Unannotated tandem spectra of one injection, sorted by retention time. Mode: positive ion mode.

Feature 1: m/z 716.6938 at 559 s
s [above 50% of base peak]: 716.6946. m [10-50%]: 59.0620, 601.5244. w [below 10%]: 339.2912, 378.2719, 397.3826, 431.3260, 437.3577, 575.5021, 575.5298, 601.5465, 639.6116, 661.6147, 699.4130, 699.4637, 714.3838.

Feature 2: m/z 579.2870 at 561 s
s [above 50% of base peak]: 301.1399.

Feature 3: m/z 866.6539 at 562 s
s [above 50% of base peak]: 575.5050, 577.5190, 866.6637. m [10-50%]: 549.4886, 551.5004, 831.7458, 849.7542. w [below 10%]: 593.5099, 683.5961, 807.5852.

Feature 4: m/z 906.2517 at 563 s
s [above 50% of base peak]: 906.2601. m [10-50%]: 355.0713, 429.0954. w [below 10%]: 221.0813, 341.0270, 503.1069, 575.4941, 576.5046, 603.5440, 604.5338, 606.4949, 606.5418, 847.6796, 847.7330, 870.7604, 870.7939, 871.7738, 872.7211.

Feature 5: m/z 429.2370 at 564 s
s [above 50% of base peak]: 429.2372. m [10-50%]: 383.3313. w [below 10%]: 214.1599, 399.7682.

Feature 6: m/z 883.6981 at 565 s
s [above 50% of base peak]: 872.7147. m [10-50%]: 184.0720, 835.6213. w [below 10%]: 601.5132, 711.6375, 865.7737.

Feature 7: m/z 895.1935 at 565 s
s [above 50% of base peak]: 711.6266, 835.6187. m [10-50%]: 576.5077, 577.5125, 603.5247, 605.5405, 689.6451, 712.6316, 836.6186, 859.7686, 895.1914. w [below 10%]: 146.9806, 575.5033, 578.5202, 579.5221, 602.5220, 604.5372, 877.7827.

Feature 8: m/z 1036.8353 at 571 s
s [above 50% of base peak]: 1018.8663. m [10-50%]: 574.5557, 592.5662.

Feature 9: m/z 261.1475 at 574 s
s [above 50% of base peak]: 98.9754, 160.0064. m [10-50%]: 101.0220, 139.9976, 160.0285, 201.0555, 226.1499. w [below 10%]: 141.0089, 160.0440.

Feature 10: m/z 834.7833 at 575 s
s [above 50% of base peak]: 575.5023. m [10-50%]: 88.1126, 603.5314. w [below 10%]: 577.5142, 817.6967.

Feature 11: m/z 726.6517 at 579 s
s [above 50% of base peak]: 691.6522. m [10-50%]: 339.2867, 340.2908, 341.2946, 425.3986, 426.4008, 427.4044, 453.3929. w [below 10%]: 551.5072, 690.6451, 709.6642.

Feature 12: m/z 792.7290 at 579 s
s [above 50% of base peak]: 493.4192, 494.4298, 495.4339, 519.4362, 520.4451, 521.4481, 547.4672, 548.4749, 549.4786, 577.5093. m [10-50%]: 492.4144, 518.4305, 546.4580, 574.4873, 575.4958, 576.5063, 603.5239, 775.6744.

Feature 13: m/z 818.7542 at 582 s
s [above 50% of base peak]: 520.4440, 521.4489, 546.4599, 547.4638, 574.4902, 575.4942, 801.6888. m [10-50%]: 519.4376, 522.4600, 523.4628, 545.4539, 548.4757, 549.4761, 572.4758, 573.4819, 600.5077, 601.5121, 603.5248.

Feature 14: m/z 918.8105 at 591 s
s [above 50% of base peak]: 573.4876. m [10-50%]: 597.4856, 599.5017, 619.5284, 621.4880, 647.5043, 901.7297. w [below 10%]: 311.2395, 337.2723, 571.4678, 603.5339, 623.5048.

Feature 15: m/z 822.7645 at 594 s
s [above 50% of base peak]: 549.4785, 550.4815, 551.4826. m [10-50%]: 522.4523, 523.4583, 524.4678, 525.4678, 548.4756, 575.4973, 576.4962, 577.5035, 578.5129, 805.7120. w [below 10%]: 521.4505, 547.4728, 579.5169.

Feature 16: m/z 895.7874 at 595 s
s [above 50% of base peak]: 574.4915, 598.4919, 600.5060, 878.7343. m [10-50%]: 547.4730, 548.4753, 573.4872, 595.4728, 596.4739, 597.4886, 599.5035, 623.5046, 624.5080, 860.7197. w [below 10%]: 311.2566, 602.5201, 836.6221, 892.8986.

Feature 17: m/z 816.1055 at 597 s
s [above 50% of base peak]: 184.0724. w [below 10%]: 797.6910.

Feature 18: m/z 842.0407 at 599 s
s [above 50% of base peak]: 184.0720. m [10-50%]: 422.4385, 535.4739, 545.4422, 547.4709, 561.4895, 661.6713. w [below 10%]: 423.4297, 521.4648, 551.5143, 563.5164, 656.5712, 825.7246.

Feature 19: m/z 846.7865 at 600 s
s [above 50% of base peak]: 548.4757, 549.4807, 573.4828, 574.4914, 575.4948, 829.7213. m [10-50%]: 546.4616, 547.4691, 550.4912, 551.4950, 571.4720, 572.4770, 576.5068, 577.5105, 600.5080, 601.5115, 603.5260, 811.7108.

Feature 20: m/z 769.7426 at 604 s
s [above 50% of base peak]: 495.4412, 496.4448, 524.4762. m [10-50%]: 523.4728, 551.5034, 552.5066.

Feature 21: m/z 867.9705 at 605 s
s [above 50% of base peak]: 88.1119. m [10-50%]: 89.1152, 184.0731, 523.4725, 564.7961, 578.5303, 579.5345, 684.6166, 799.6730, 808.5508, 808.5784, 808.6418. w [below 10%]: 535.4783, 575.5179, 585.4799, 593.5023, 623.5013, 850.7197.

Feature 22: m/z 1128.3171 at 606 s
s [above 50% of base peak]: 1128.3190. m [10-50%]: 355.0717, 1109.9397. w [below 10%]: 221.0834, 264.2674, 281.0514, 295.0995, 341.0161, 369.1267, 415.0288, 429.0898, 503.1186, 577.1185, 1084.9324, 1109.9890, 1110.9403, 1110.9713, 1111.3077.

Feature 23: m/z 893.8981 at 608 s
s [above 50% of base peak]: 88.1123. m [10-50%]: 89.1157, 825.7038. w [below 10%]: 547.4882, 548.4727, 549.5007, 576.5002, 577.5127, 620.5201, 639.4255, 828.6698, 851.7174, 858.7845, 876.7365, 890.7137, 890.9877.

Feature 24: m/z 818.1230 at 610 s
s [above 50% of base peak]: 184.0726, 547.4725. m [10-50%]: 185.0696, 545.4603, 815.1057. w [below 10%]: 186.0792, 265.2496, 339.2939, 519.4420, 521.4432, 551.4994, 573.4858, 575.5140, 633.5576, 815.0593.

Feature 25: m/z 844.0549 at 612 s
s [above 50% of base peak]: 184.0729. m [10-50%]: 573.4927, 575.5095. w [below 10%]: 545.4799, 547.4710, 571.4848, 572.4671, 576.5078, 659.5969, 659.6218.

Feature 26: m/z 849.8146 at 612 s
s [above 50% of base peak]: 550.4894, 551.4957, 575.4974, 576.5029, 577.5115, 578.5146. m [10-50%]: 548.4782, 549.4818, 552.4993, 574.4924, 603.5270, 604.5306, 832.7372. w [below 10%]: 553.5105, 573.4874, 602.5212, 814.7203.

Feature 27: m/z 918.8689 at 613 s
s [above 50% of base peak]: 88.1131. m [10-50%]: 89.1160, 102.1303, 603.5364, 619.5254. w [below 10%]: 575.4935, 604.5283.

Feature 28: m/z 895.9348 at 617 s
s [above 50% of base peak]: 551.5048, 623.5073, 836.6193. m [10-50%]: 88.1126, 184.0740, 550.4882, 597.4810, 712.6282, 878.7183, 879.7552, 892.8456. w [below 10%]: 293.2261, 549.4923, 574.4921, 690.6460, 893.8789.

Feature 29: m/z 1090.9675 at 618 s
s [above 50% of base peak]: 1072.9458, 1090.9604. m [10-50%]: 646.6511. w [below 10%]: 264.2690, 628.6375.

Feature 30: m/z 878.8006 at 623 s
s [above 50% of base peak]: 878.7988. m [10-50%]: 576.5083, 577.5104, 578.5135, 579.5175, 604.5330, 605.5397, 606.5436, 607.5475. w [below 10%]: 575.5032, 580.5286, 581.5325, 602.5247, 603.5300, 861.7668.

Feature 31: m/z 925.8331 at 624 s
s [above 50% of base peak]: 603.5349, 604.5377, 626.5232, 908.7802. m [10-50%]: 339.2897, 577.5195, 578.5225, 601.5179, 602.5225, 625.5190, 652.5388. w [below 10%]: 269.2257, 287.2371, 288.2401, 340.2929, 628.5384, 651.5345, 890.7631.

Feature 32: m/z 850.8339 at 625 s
s [above 50% of base peak]: 576.5056, 577.5090. m [10-50%]: 549.4867, 550.4901, 551.4957, 552.5057, 553.5091, 575.5028, 578.5203, 579.5242. w [below 10%]: 604.5354, 605.5389, 833.7496.

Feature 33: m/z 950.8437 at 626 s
s [above 50% of base peak]: 603.5336, 651.5341, 933.7911. m [10-50%]: 339.2868, 577.5174, 601.5136, 629.5490, 653.5468, 677.5500. w [below 10%]: 313.2558, 575.5020, 623.5071, 625.5198, 627.5338, 649.5223, 915.7815.

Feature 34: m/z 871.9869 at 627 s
s [above 50% of base peak]: 184.0723. m [10-50%]: 573.4827, 574.4919, 575.5028. w [below 10%]: 185.0775, 577.5305, 598.4862, 599.4949, 600.4957, 686.6112, 687.6342, 854.7311.

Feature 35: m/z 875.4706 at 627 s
s [above 50% of base peak]: 575.5024, 576.5058, 577.5176, 578.5211, 601.5184, 602.5220. m [10-50%]: 603.5352, 604.5370, 858.7633. w [below 10%]: 263.2364, 573.4881, 574.4922, 840.7536, 857.7576.

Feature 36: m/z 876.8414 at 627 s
s [above 50% of base peak]: 576.5073, 577.5121, 578.5225, 579.5256, 602.5234, 603.5270. m [10-50%]: 575.5025, 601.5200, 604.5395, 605.5417, 859.7684. w [below 10%]: 574.4941, 841.7549, 873.9904.

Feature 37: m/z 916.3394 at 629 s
s [above 50% of base peak]: 611.8804, 612.8872, 916.3416. m [10-50%]: 613.8922. w [below 10%]: 610.8733, 614.8917.

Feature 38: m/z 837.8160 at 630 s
s [above 50% of base peak]: 564.5075. m [10-50%]: 537.4875, 538.4912, 550.4895, 551.5018, 552.5065, 563.5037, 566.5205, 577.5190, 578.5233. w [below 10%]: 549.4861, 565.5166, 592.5380.

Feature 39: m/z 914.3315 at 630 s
s [above 50% of base peak]: 914.3273. m [10-50%]: 601.5164, 609.8652, 610.8709, 611.8734, 612.8856, 615.5311, 617.5479. w [below 10%]: 589.5195, 591.5355, 592.5339, 603.5369, 608.8565, 613.8923, 896.7798, 897.7661, 897.8037, 905.7559.

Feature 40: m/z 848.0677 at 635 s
s [above 50% of base peak]: 549.4924, 575.5034, 576.5065. m [10-50%]: 184.0730, 547.4749, 548.4724, 548.4947, 550.4865, 551.5033, 573.4928, 574.4949, 577.5217, 602.5100, 603.5310, 662.6082. w [below 10%]: 574.4774, 602.5335, 662.6343.

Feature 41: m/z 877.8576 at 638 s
s [above 50% of base peak]: 577.5177, 578.5212, 603.5342, 604.5378. m [10-50%]: 575.5042, 576.5076, 579.5334, 580.5354, 606.5515, 860.7817. w [below 10%]: 265.2530, 605.5538, 875.0057.

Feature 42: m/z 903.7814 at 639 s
s [above 50% of base peak]: 603.5319, 604.5357. m [10-50%]: 576.5067, 601.5177, 602.5212, 605.5522, 606.5487, 630.5538, 886.7925. w [below 10%]: 265.2518, 339.2891, 575.5036, 578.5222, 606.1565, 629.5507, 632.5702, 868.7844, 900.9384.

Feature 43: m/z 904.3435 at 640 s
s [above 50% of base peak]: 603.5327, 604.5365. m [10-50%]: 601.5195, 602.5225, 605.5439, 606.5519, 886.7949. w [below 10%]: 576.5070, 630.5541.

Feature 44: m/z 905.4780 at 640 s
s [above 50% of base peak]: 604.5373, 605.5407, 606.5457. m [10-50%]: 602.5234, 603.5311, 607.5568. w [below 10%]: 608.5602, 887.7977, 888.8012.

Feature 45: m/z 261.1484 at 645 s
s [above 50% of base peak]: 98.9760, 141.0036. m [10-50%]: 88.1117, 97.0720, 98.9709, 140.0026, 159.0062, 160.0420, 200.0608.

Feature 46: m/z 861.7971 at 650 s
s [above 50% of base peak]: 861.7966. m [10-50%]: 577.5170, 579.5325, 605.5503, 676.6372. w [below 10%]: 551.5040, 561.4954, 563.5419, 564.5416, 575.5015, 576.5114, 587.5413, 588.5460, 603.5394, 604.5346, 760.5753, 760.6038, 844.7599.

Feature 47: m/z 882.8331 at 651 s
s [above 50% of base peak]: 882.8227. m [10-50%]: 580.5244, 581.5385, 608.5601. w [below 10%]: 578.5045, 578.5256, 579.5236, 582.5471, 583.5471, 606.5541, 607.5587, 609.5622, 865.7910.

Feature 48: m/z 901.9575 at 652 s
s [above 50% of base peak]: 601.5201, 602.5230. m [10-50%]: 184.0726, 603.5357, 604.5384, 884.7816.

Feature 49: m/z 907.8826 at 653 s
s [above 50% of base peak]: 605.5453, 606.5508, 607.5590, 608.5634. m [10-50%]: 59.0627, 603.5361, 604.5387, 609.5729, 634.5763. w [below 10%]: 577.5148, 578.5183, 579.5270, 580.5286, 610.5756, 633.5770, 890.8188.

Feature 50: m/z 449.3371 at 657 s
s [above 50% of base peak]: 59.0627, 449.3399.

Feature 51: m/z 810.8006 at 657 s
s [above 50% of base peak]: 537.5227. m [10-50%]: 551.5034, 792.6750, 793.7679, 810.7941. w [below 10%]: 565.5536, 627.5260, 630.6189.

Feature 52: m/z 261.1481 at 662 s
s [above 50% of base peak]: 98.9732, 201.0596. m [10-50%]: 88.1094, 98.9802, 99.9778, 141.0065, 142.0324, 159.0289, 159.9986, 160.0346, 201.0897, 226.1479. w [below 10%]: 118.9717, 159.0396.

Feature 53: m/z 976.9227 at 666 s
s [above 50% of base peak]: 894.6899. m [10-50%]: 88.1107, 603.5557, 917.6948, 940.5930. w [below 10%]: 59.0610, 88.1200, 184.0640, 443.2722, 577.4975, 711.6291.

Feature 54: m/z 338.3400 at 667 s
s [above 50% of base peak]: 338.3410. m [10-50%]: 59.0627, 60.0646, 60.0820, 321.3176. w [below 10%]: 71.0839, 81.0716, 131.0626, 149.0279, 149.1321, 171.1469, 219.0431, 240.2375, 256.2613, 278.1904, 296.1627, 303.3148, 321.2891.

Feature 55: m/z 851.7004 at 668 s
s [above 50% of base peak]: 577.5189, 578.5212. m [10-50%]: 551.5040, 552.5089.

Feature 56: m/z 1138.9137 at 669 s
s [above 50% of base peak]: 1138.9144. m [10-50%]: 502.2888, 752.5575. w [below 10%]: 459.2485.

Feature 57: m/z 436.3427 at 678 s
s [above 50% of base peak]: 391.2835, 436.3457. m [10-50%]: 113.0657, 149.0210, 217.0494, 377.1220, 377.1379, 419.3249. w [below 10%]: 102.1336, 167.0301, 167.0379, 261.0479, 279.1546, 375.9704, 391.3048, 395.0984, 419.2454, 419.4087.

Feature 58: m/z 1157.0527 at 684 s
s [above 50% of base peak]: 1157.0502. m [10-50%]: 601.5173, 603.5339, 857.7625, 883.7790. w [below 10%]: 573.4929, 575.5034, 577.5201, 599.5005, 605.5520, 855.7433, 859.7842, 885.7936, 1140.0251.

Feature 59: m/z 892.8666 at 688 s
s [above 50% of base peak]: 593.5869, 619.6035, 892.8575. m [10-50%]: 577.5208, 875.8469. w [below 10%]: 591.5731, 621.6224.

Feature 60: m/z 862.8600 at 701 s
s [above 50% of base peak]: 862.8608. m [10-50%]: 563.5743, 589.5909. w [below 10%]: 561.5657, 563.5037, 577.5203, 589.5146, 591.6095, 845.8374.

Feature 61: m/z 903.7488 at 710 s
s [above 50% of base peak]: 603.5341, 604.5381. w [below 10%]: 602.5217, 606.5529, 845.6815, 886.7957.

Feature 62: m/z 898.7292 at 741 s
s [above 50% of base peak]: 599.5037, 601.5159. m [10-50%]: 603.5356, 881.7612. w [below 10%]: 184.0721, 577.5170, 713.6456.

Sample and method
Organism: Mus musculus
This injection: material: sciatic nerve; time: 24 weeks of age; treatment: high-fat diet plus streptozotocin, diet reversed to control; strain: C57BL/6
Project: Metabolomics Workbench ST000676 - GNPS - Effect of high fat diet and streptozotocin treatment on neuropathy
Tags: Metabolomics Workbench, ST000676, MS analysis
